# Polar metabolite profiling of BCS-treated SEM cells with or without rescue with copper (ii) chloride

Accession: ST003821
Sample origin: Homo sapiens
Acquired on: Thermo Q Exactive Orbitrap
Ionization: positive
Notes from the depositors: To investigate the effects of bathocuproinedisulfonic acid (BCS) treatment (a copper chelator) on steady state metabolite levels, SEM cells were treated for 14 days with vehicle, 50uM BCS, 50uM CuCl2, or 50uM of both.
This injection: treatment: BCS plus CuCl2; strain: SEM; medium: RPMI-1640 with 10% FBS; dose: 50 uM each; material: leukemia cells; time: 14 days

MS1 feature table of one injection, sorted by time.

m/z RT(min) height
228.098 6.99 1.7e5
198.076 6.99 1.7e5
198.088 6.99 1.7e5
289.103 6.99 1.6e5
244.093 6.99 1.5e5
224.055 6.99 1.4e5
197.056 6.99 1.4e5
433.137 6.99 1.3e5
382.133 6.99 1.3e5
167.107 6.99 1.3e5
220.154 6.99 1.3e5
458.124 6.99 1.2e5
256.082 6.99 1.2e5
246.097 6.99 9.8e4
337.052 6.99 9.7e4
220.118 6.99 9.2e4
195.077 6.99 8.7e4
187.071 7.01 7.6e5
214.071 7.01 7.0e5
220.082 7.01 6.4e5
231.097 7.01 6.3e5
205.082 7.01 5.8e5
217.071 7.01 5.5e5
252.108 7.01 5.2e5
172.061 7.01 5.0e5
275.087 7.01 4.9e5
131.034 7.01 4.7e5
230.066 7.01 4.6e5
190.107 7.01 4.3e5
143.045 7.01 4.3e5
183.076 7.01 4.2e5
204.087 7.01 4.2e5
331.065 7.01 4.2e5
140.034 7.01 3.9e5
122.024 7.01 3.9e5
84.044 7.01 3.8e5
260.076 7.01 3.7e5
245.066 7.01 3.7e5
172.024 7.01 3.7e5
232.081 7.01 3.4e5
188.055 7.01 3.3e5
200.056 7.01 3.3e5
185.056 7.01 3.2e5
256.093 7.01 3.1e5
162.076 7.01 3.0e5
315.070 7.01 2.9e5
263.076 7.01 2.9e5
513.080 7.01 2.8e5
718.057 7.01 2.7e5
319.065 7.01 2.6e5
144.066 7.01 2.5e5
290.087 7.01 2.5e5
125.035 7.01 2.4e5
242.066 7.01 2.4e5
486.063 7.01 2.3e5
243.097 7.01 2.2e5
181.050 7.01 2.2e5
174.076 7.01 2.1e5
231.061 7.01 2.1e5
245.113 7.01 2.1e5
248.076 7.01 2.1e5
169.061 7.01 2.0e5
225.087 7.01 2.0e5
160.097 7.01 2.0e5
274.092 7.01 2.0e5
160.060 7.01 2.0e5
227.055 7.01 2.0e5
262.092 7.01 2.0e5
126.055 7.01 1.9e5
192.050 7.01 1.9e5
303.070 7.01 1.8e5
124.039 7.01 1.8e5
308.097 7.01 1.8e5
197.045 7.01 1.7e5
306.118 7.01 1.7e5
132.066 7.01 1.6e5
278.086 7.01 1.6e5
273.061 7.01 1.5e5
373.074 7.01 1.5e5
188.092 7.01 1.5e5
343.064 7.01 1.4e5
142.086 7.01 1.4e5
317.085 7.01 1.4e5
275.076 7.01 1.4e5
292.102 7.01 1.3e5
237.087 7.01 1.3e5
233.113 7.01 1.2e5
112.039 7.01 1.2e5
304.102 7.01 1.2e5
153.055 7.01 1.2e5
180.066 7.01 1.2e5
273.108 7.01 1.2e5
327.069 7.01 1.2e5
383.058 7.01 1.1e5
151.039 7.01 1.1e5
299.074 7.01 1.1e5
106.050 7.01 1.1e5
113.035 7.01 1.1e5
375.091 7.01 1.0e5
288.107 7.01 9.2e4
301.054 7.01 9.1e4
218.066 7.01 8.6e4
190.071 7.03 6.0e5
225.039 7.03 5.7e5
127.050 7.03 5.6e5
187.108 7.03 5.1e5
113.023 7.03 4.7e5
217.118 7.03 4.7e5
158.045 7.03 4.7e5
265.032 7.03 4.0e5
228.087 7.03 3.2e5
194.048 7.03 3.1e5
222.097 7.03 3.1e5
184.006 7.03 2.8e5
361.076 7.03 2.8e5
119.016 7.03 2.4e5
206.066 7.03 2.3e5
205.118 7.03 2.3e5
276.071 7.03 2.2e5
371.052 7.03 2.1e5
164.055 7.03 2.1e5
272.077 7.03 1.9e5
362.107 7.03 1.8e5
198.055 7.03 1.7e5
164.092 7.03 1.6e5
196.061 7.03 1.6e5
103.039 7.03 1.4e5
391.086 7.03 1.3e5
165.066 7.03 1.2e5
314.087 7.03 1.2e5
255.049 7.03 1.2e5
341.181 7.03 1.1e5
355.064 7.03 1.1e5
146.081 7.03 1.0e5
114.055 7.03 1.0e5
233.077 7.03 9.4e4
303.082 7.06 6.9e5
129.066 7.06 6.0e5
191.103 7.06 4.0e5
366.141 7.06 3.0e5
360.128 7.06 2.2e5
161.092 7.06 1.9e5
121.040 7.06 1.6e5
357.080 7.06 1.4e5
261.060 7.06 1.4e5
187.060 7.06 1.2e5
75.055 7.06 9.8e4
233.066 7.06 9.7e4
219.174 7.06 8.8e4
123.097 7.08 6.9e5
234.097 7.08 4.0e5
207.063 7.08 3.4e5
559.996 7.08 3.2e5
199.071 7.08 2.5e5
76.088 7.08 1.5e5
175.071 7.08 1.2e5
302.086 7.08 1.2e5
169.086 7.08 1.1e5
277.103 7.08 1.0e5
155.010 7.11 5.3e5
213.123 7.11 2.0e5
170.045 7.11 1.8e5
287.013 7.11 1.5e5
176.992 7.11 1.2e5
206.139 7.11 1.1e5
161.107 7.11 7.9e4
228.123 7.11 6.6e4
160.133 7.13 3.9e5
166.050 7.13 1.5e5
211.169 7.13 1.3e5
209.154 7.13 1.2e5
174.113 7.13 9.4e4
213.059 7.13 9.0e4
217.107 7.13 8.3e4
448.232 7.13 7.8e4
378.968 7.13 7.8e4
276.195 7.13 6.4e4
215.103 7.16 5.9e5
161.056 7.16 4.1e5
176.092 7.16 2.6e5
434.333 7.16 1.2e5
238.128 7.16 9.8e4
230.175 7.16 9.6e4
681.477 7.16 8.6e4
352.320 7.16 8.4e4
412.388 7.16 8.0e4
338.341 7.16 6.8e4
612.995 7.18 3.5e5
100.076 7.18 1.4e5
461.206 7.18 1.3e5
175.090 7.18 1.3e5
168.138 7.18 1.2e5
836.906 7.18 1.1e5
276.119 7.18 1.1e5
457.303 7.18 9.5e4
282.132 7.18 9.1e4
522.251 7.18 9.1e4
175.123 7.18 8.9e4
127.112 7.18 8.5e4
330.008 7.18 8.5e4
